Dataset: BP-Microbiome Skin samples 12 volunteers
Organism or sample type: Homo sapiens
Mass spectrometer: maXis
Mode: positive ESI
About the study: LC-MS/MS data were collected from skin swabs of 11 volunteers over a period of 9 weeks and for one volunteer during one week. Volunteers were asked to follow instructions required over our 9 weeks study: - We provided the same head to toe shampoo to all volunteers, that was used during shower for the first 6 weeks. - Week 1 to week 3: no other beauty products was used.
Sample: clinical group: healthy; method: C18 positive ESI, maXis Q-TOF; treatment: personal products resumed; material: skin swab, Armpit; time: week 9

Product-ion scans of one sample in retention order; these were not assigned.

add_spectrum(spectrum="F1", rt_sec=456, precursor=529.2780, ions=[(89.061, 208), (107.071, 99), (111.080, 75), (124.082, 122), (124.991, 127), (125.100, 86), (133.087, 135), (142.935, 100), (177.108, 106), (192.951, 118), (212.133, 88), (215.184, 90), (219.118, 86), (221.150, 81), (236.154, 131), (237.834, 95), (255.245, 81), (289.936, 77), (295.066, 91), (361.265, 74), (409.339, 82), (416.956, 106), (426.344, 95), (450.348, 95), (450.382, 267), (459.272, 82), (463.042, 77), (463.761, 82), (478.831, 75), (508.415, 74), (510.402, 91), (519.025, 74), (526.247, 82), (526.311, 93), (527.349, 108), (529.278, 999)])

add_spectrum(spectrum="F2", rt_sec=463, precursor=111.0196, ions=[(88.003, 999), (90.007, 763), (97.015, 985), (106.013, 736)])

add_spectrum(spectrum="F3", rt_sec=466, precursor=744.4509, ions=[(89.054, 55), (157.089, 68), (177.107, 58), (178.116, 53), (215.129, 57), (221.079, 61), (251.080, 48), (262.168, 88), (285.953, 65), (300.283, 50), (331.099, 58), (371.160, 48), (487.882, 53), (526.015, 57), (557.043, 51), (561.001, 51), (567.408, 53), (580.266, 74), (611.303, 62), (619.420, 52), (644.566, 53), (647.469, 999), (648.271, 102), (648.473, 351), (649.471, 163), (650.481, 54), (651.489, 50), (651.945, 58), (652.331, 54), (665.358, 98), (669.364, 72), (688.596, 79), (708.461, 65), (727.445, 52), (728.625, 69), (742.513, 59)])

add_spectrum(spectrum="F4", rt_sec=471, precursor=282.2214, ions=[(99.040, 284), (127.040, 258), (134.097, 477), (163.085, 271), (179.144, 303), (198.194, 232), (207.205, 245), (210.134, 271), (210.818, 226), (210.945, 226), (227.195, 258), (247.940, 284), (248.250, 361), (252.901, 251), (254.151, 232), (258.886, 200), (282.219, 999)])

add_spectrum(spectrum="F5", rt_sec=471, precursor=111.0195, ions=[(88.019, 944), (100.012, 569), (111.023, 999)])

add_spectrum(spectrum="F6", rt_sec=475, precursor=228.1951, ions=[(79.056, 558), (90.976, 407), (96.962, 448), (97.101, 262), (109.099, 400), (119.082, 469), (144.953, 393), (151.147, 427), (175.148, 441), (175.201, 76), (179.975, 317), (192.151, 262), (193.009, 338), (193.133, 103), (193.160, 806), (194.151, 455), (210.146, 448), (211.170, 379), (228.192, 999)])

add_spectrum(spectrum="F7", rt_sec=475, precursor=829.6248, ions=[(100.050, 232), (101.099, 245), (115.110, 750), (116.114, 192), (160.141, 220), (168.104, 269), (172.938, 212), (173.154, 999), (174.157, 179), (175.141, 265), (191.163, 232), (231.196, 387), (231.228, 220), (232.195, 196), (233.164, 208), (234.188, 257), (247.183, 167), (289.240, 175), (290.237, 228), (291.105, 220), (291.207, 171), (309.281, 277), (331.207, 171), (347.272, 363), (350.250, 175), (405.287, 196), (465.345, 184), (483.410, 196), (547.624, 179), (599.442, 184), (655.478, 220), (750.535, 179), (751.254, 241), (773.351, 318), (782.066, 204), (826.976, 179)])

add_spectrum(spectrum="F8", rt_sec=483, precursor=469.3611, ions=[(89.058, 453), (102.068, 537), (109.104, 428), (124.082, 470), (133.084, 420), (155.177, 462), (166.087, 403), (177.115, 403), (188.097, 562), (210.114, 604), (221.139, 529), (239.182, 529), (243.154, 554), (253.040, 403), (267.203, 403), (287.164, 445), (296.694, 453), (303.686, 495), (313.298, 462), (318.687, 529), (340.210, 999), (340.706, 646), (348.734, 546), (349.224, 437), (351.699, 554), (351.792, 437), (404.767, 571), (452.359, 520), (453.349, 495), (460.839, 495), (460.932, 453), (461.329, 504), (461.373, 428), (463.321, 411), (466.304, 562), (466.807, 462)])

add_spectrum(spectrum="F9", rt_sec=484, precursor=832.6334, ions=[(89.058, 98), (111.120, 111), (117.095, 105), (131.071, 118), (133.085, 595), (155.177, 89), (175.109, 120), (177.113, 259), (195.125, 86), (205.099, 77), (219.121, 67), (239.154, 74), (276.172, 86), (289.236, 91), (309.176, 82), (313.315, 115), (314.311, 77), (327.250, 67), (360.763, 81), (431.272, 118), (517.365, 72), (546.379, 111), (563.494, 70), (566.055, 75), (589.183, 82), (683.541, 74), (687.439, 70), (742.638, 82), (765.538, 70), (771.545, 77), (807.998, 84), (815.588, 86), (815.599, 108), (815.626, 77), (816.633, 154), (832.635, 999)])

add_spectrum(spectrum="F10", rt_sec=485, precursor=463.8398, ions=[(81.033, 457), (82.992, 411), (101.094, 314), (115.112, 554), (117.091, 851), (132.985, 354), (173.152, 999), (174.156, 297), (180.002, 360), (185.138, 274), (188.111, 405), (195.017, 297), (199.138, 440), (214.152, 365), (231.197, 582), (233.175, 325), (239.127, 274), (239.161, 320), (243.174, 360), (250.888, 285), (255.135, 382), (269.715, 434), (299.248, 394), (313.203, 314), (328.255, 468), (339.222, 291), (382.953, 320), (387.201, 314), (429.298, 331), (429.342, 331), (430.286, 331), (447.245, 308), (447.287, 331), (447.418, 291), (455.315, 325), (460.275, 451)])

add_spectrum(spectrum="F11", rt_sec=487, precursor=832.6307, ions=[(89.060, 340), (117.086, 296), (127.156, 223), (131.069, 267), (133.081, 194), (161.114, 247), (162.115, 199), (205.144, 209), (207.033, 330), (286.841, 267), (296.072, 189), (309.191, 189), (313.312, 184), (314.302, 252), (350.202, 199), (386.735, 213), (442.361, 276), (455.341, 204), (457.796, 213), (478.731, 228), (492.725, 257), (516.651, 233), (543.390, 228), (584.708, 228), (586.700, 175), (631.351, 242), (661.487, 262), (694.991, 223), (707.256, 228), (778.867, 199), (786.503, 184), (787.881, 262), (815.617, 175), (817.607, 175), (830.504, 233), (832.641, 999)])

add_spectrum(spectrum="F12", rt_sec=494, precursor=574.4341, ions=[(119.986, 89), (130.158, 79), (133.086, 215), (152.875, 112), (223.005, 67), (249.260, 62), (252.159, 62), (258.170, 113), (282.898, 54), (314.834, 81), (316.813, 74), (327.984, 69), (358.328, 56), (362.923, 100), (379.936, 67), (391.673, 74), (412.689, 62), (440.002, 69), (446.808, 62), (454.057, 81), (465.699, 89), (481.253, 72), (492.773, 66), (525.240, 81), (529.646, 107), (537.378, 77), (540.507, 161), (554.471, 56), (554.503, 61), (557.189, 64), (561.340, 120), (566.864, 62), (567.016, 79), (571.497, 94), (572.791, 56), (574.435, 999)])

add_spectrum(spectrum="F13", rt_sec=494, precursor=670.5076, ions=[(124.082, 349), (132.983, 325), (146.101, 527), (161.086, 349), (173.074, 356), (175.134, 542), (183.219, 681), (205.103, 410), (216.923, 465), (227.126, 480), (255.008, 364), (273.187, 410), (292.260, 364), (316.922, 325), (327.200, 410), (340.244, 341), (355.133, 372), (357.009, 372), (408.821, 519), (429.285, 395), (457.324, 349), (463.869, 341), (485.151, 372), (538.651, 333), (610.866, 356), (619.425, 472), (627.506, 410), (658.990, 395), (659.076, 325), (659.973, 434), (667.786, 380), (667.971, 511), (668.341, 349), (668.454, 418), (668.690, 503), (670.506, 999)])

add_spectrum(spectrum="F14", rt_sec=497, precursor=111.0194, ions=[(100.020, 919), (104.097, 349), (106.020, 999), (109.015, 745)])

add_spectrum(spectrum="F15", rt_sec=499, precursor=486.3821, ions=[(81.031, 374), (82.035, 149), (101.063, 115), (115.112, 282), (117.091, 126), (117.114, 133), (118.088, 138), (135.109, 122), (148.936, 160), (159.128, 126), (173.153, 257), (176.137, 149), (184.915, 88), (214.138, 117), (214.165, 101), (215.129, 126), (226.956, 99), (231.198, 119), (238.850, 149), (262.873, 115), (295.880, 95), (297.277, 90), (315.858, 115), (353.685, 124), (371.243, 126), (405.319, 129), (429.280, 108), (461.982, 95), (463.329, 95), (467.367, 97), (477.579, 92), (478.801, 88), (484.404, 99), (486.384, 999)])

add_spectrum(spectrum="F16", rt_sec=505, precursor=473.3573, ions=[(97.068, 131), (117.095, 999), (128.145, 377), (159.111, 430), (177.125, 507), (181.940, 284), (193.172, 369), (200.152, 184), (200.955, 207), (212.130, 400), (218.947, 392), (219.928, 292), (242.845, 284), (256.960, 254), (274.183, 607), (286.026, 138), (296.883, 238), (298.337, 400), (308.880, 230), (310.223, 476), (314.972, 230), (341.334, 415), (342.764, 192), (346.173, 46), (353.214, 292), (366.814, 230), (413.064, 469), (423.374, 123), (425.294, 400), (445.783, 346), (455.370, 384), (471.099, 338), (471.331, 307)])

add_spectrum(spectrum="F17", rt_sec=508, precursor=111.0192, ions=[(93.954, 963), (99.963, 767), (102.135, 214), (106.012, 999)])

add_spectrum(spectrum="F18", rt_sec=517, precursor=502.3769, ions=[(83.087, 216), (89.058, 399), (91.076, 166), (102.065, 216), (115.109, 396), (117.096, 204), (124.080, 432), (133.085, 999), (146.092, 223), (155.102, 149), (177.112, 211), (199.124, 163), (205.142, 149), (221.109, 146), (221.136, 257), (265.168, 156), (269.249, 151), (325.265, 139), (331.200, 156), (333.776, 264), (341.346, 240), (362.223, 334), (366.126, 173), (366.674, 156), (368.378, 144), (370.733, 247), (377.788, 139), (388.861, 156), (397.347, 144), (400.317, 151), (430.266, 161), (453.362, 149), (462.295, 144), (488.359, 226), (488.865, 195), (496.878, 817)])

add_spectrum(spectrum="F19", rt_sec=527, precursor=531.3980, ions=[(99.080, 361), (115.114, 348), (116.116, 445), (117.091, 999), (118.091, 309), (137.115, 470), (145.115, 393), (157.122, 419), (173.155, 960), (173.181, 329), (174.161, 239), (175.133, 677), (175.162, 503), (178.139, 316), (184.894, 380), (226.956, 335), (233.178, 393), (239.111, 329), (261.216, 290), (264.859, 477), (287.268, 342), (291.214, 677), (298.859, 284), (337.185, 309), (349.276, 316), (351.255, 297), (381.798, 348), (392.771, 284), (416.234, 342), (482.728, 290), (482.841, 393), (483.178, 284), (493.413, 309), (510.470, 239), (521.862, 387), (529.361, 361)])

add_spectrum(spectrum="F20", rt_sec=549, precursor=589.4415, ions=[(90.976, 396), (99.081, 680), (115.073, 455), (115.112, 987), (117.091, 999), (135.103, 567), (173.153, 757), (173.181, 290), (174.150, 313), (175.133, 615), (176.141, 331), (178.116, 390), (184.894, 349), (203.158, 402), (231.183, 355), (233.173, 301), (233.198, 360), (239.228, 296), (252.869, 331), (253.287, 337), (282.214, 313), (284.835, 343), (291.211, 290), (310.728, 337), (311.335, 686), (337.313, 414), (352.793, 349), (352.889, 349), (398.771, 319), (400.870, 307), (407.372, 396), (409.276, 296), (422.826, 349), (434.760, 319), (438.303, 426), (579.984, 390)])

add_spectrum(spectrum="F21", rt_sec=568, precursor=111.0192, ions=[(97.011, 999), (101.009, 890)])

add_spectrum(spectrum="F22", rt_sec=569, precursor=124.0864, ions=[(105.949, 124), (124.087, 999)])

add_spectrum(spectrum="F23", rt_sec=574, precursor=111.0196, ions=[(109.019, 969), (111.017, 999)])

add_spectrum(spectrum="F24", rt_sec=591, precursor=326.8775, ions=[(90.976, 999), (91.044, 168), (127.076, 521), (158.964, 981), (184.883, 371), (208.892, 327), (212.878, 460), (233.893, 371), (261.901, 318), (268.939, 53), (282.284, 380), (325.233, 460), (325.280, 380)])

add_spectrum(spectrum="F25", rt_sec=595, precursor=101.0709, ions=[(100.907, 207), (101.007, 269), (101.070, 999), (101.133, 35)])

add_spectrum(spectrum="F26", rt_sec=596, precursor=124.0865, ions=[(99.088, 12), (124.088, 999)])

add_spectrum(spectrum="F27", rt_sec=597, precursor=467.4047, ions=[(99.114, 40), (106.945, 45), (117.105, 83), (158.961, 42), (173.147, 52), (184.894, 54), (226.956, 66), (227.957, 54), (232.866, 50), (281.312, 33), (284.814, 45), (285.818, 42), (302.212, 96), (333.908, 32), (341.205, 57), (352.796, 45), (365.666, 34), (371.244, 77), (374.915, 55), (385.470, 52), (400.798, 36), (406.317, 51), (421.352, 41), (421.780, 45), (445.225, 52), (447.405, 48), (449.396, 41), (450.210, 51), (452.376, 44), (454.556, 35), (464.948, 63), (465.158, 44), (465.853, 38), (467.405, 999)])

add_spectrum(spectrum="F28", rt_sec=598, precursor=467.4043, ions=[(87.041, 104), (90.974, 131), (140.071, 121), (157.117, 151), (158.963, 139), (172.112, 116), (175.130, 106), (185.131, 109), (249.102, 153), (264.933, 158), (290.180, 101), (298.869, 89), (306.878, 109), (331.221, 111), (333.174, 101), (333.831, 109), (334.805, 119), (361.813, 126), (396.831, 143), (398.822, 106), (398.937, 126), (400.805, 200), (430.941, 106), (438.243, 67), (464.326, 131), (465.166, 96), (465.870, 57), (467.404, 999)])

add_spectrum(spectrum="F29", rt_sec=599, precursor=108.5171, ions=[(86.007, 235), (87.002, 246), (88.019, 229), (89.014, 222), (89.947, 168), (89.960, 94), (90.949, 158), (96.012, 293), (98.013, 999), (99.013, 84), (104.036, 212), (105.017, 188), (106.016, 198), (106.032, 229)])

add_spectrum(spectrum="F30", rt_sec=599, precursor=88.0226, ions=[(79.017, 116), (88.021, 999)])

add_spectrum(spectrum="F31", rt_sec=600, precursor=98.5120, ions=[(77.996, 87), (79.017, 219), (86.004, 62), (86.893, 39), (87.003, 999), (88.004, 117), (88.023, 361), (90.006, 53), (95.106, 36), (96.009, 727), (97.010, 162)])

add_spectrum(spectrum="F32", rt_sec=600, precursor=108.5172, ions=[(74.986, 110), (79.017, 108), (86.004, 113), (87.003, 999), (88.004, 102), (89.098, 87), (89.962, 92), (90.946, 492), (95.009, 334), (96.009, 904), (97.026, 103), (98.014, 615), (99.015, 118), (99.963, 83), (100.014, 100), (104.012, 108), (104.036, 87), (105.013, 114)])

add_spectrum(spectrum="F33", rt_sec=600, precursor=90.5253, ions=[(79.017, 350), (81.012, 54), (87.002, 117), (88.022, 999)])

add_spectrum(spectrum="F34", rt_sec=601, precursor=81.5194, ions=[(79.018, 999)])
